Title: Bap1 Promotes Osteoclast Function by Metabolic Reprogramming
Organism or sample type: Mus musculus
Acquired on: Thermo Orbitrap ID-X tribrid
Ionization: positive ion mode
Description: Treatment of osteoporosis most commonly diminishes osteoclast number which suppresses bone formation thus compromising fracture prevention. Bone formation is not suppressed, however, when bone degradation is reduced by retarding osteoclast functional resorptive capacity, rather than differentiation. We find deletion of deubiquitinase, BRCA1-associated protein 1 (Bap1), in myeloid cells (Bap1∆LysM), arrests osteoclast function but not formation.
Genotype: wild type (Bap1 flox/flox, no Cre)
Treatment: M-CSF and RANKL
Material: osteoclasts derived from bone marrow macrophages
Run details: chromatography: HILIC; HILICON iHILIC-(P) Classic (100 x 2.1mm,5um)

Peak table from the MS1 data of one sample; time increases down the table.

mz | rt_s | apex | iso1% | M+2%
142.061 | 104 | 2.2e4 | - | -
201.123 | 104 | 2.1e4 | - | -
537.303 | 104 | 2.1e4 | - | -
365.207 | 104 | 1.7e4 | - | -
70.065 | 104 | 1.4e4 | - | -
205.118 | 106 | 1.4e5 | - | -
146.980 | 106 | 9.7e4 | - | -
283.129 | 106 | 7.0e4 | - | -
167.093 | 106 | 6.9e4 | - | -
305.124 | 106 | 6.1e4 | - | -
72.081 | 106 | 4.3e4 | - | -
86.060 | 106 | 3.8e4 | - | -
278.117 | 106 | 3.1e4 | - | -
356.193 | 106 | 2.8e4 | - | -
427.218 | 106 | 2.2e4 | - | -
141.091 | 106 | 2.0e4 | - | -
178.053 | 106 | 1.9e4 | - | -
318.185 | 106 | 1.8e4 | - | -
583.309 | 106 | 1.6e4 | - | -
410.201 | 106 | 1.5e4 | - | -
379.165 | 106 | 1.3e4 | - | -
183.102 | 106 | 1.2e4 | - | -
218.211 | 107 | 1.5e5 | - | -
286.310 | 107 | 1.2e5 | 19 | -
272.161 | 107 | 1.0e5 | 16 | -
329.182 | 107 | 9.7e4 | - | -
187.108 | 107 | 6.2e4 | - | -
235.119 | 107 | 4.9e4 | - | -
110.071 | 107 | 4.7e4 | - | -
84.044 | 107 | 3.0e4 | - | -
93.045 | 107 | 2.5e4 | - | -
408.188 | 107 | 2.3e4 | - | -
272.124 | 107 | 2.3e4 | - | -
639.868 | 107 | 2.3e4 | - | -
145.134 | 107 | 2.0e4 | - | -
381.177 | 107 | 1.8e4 | - | -
114.055 | 107 | 1.8e4 | - | -
121.101 | 107 | 1.7e4 | - | -
375.170 | 107 | 1.7e4 | - | -
324.202 | 107 | 1.5e4 | - | -
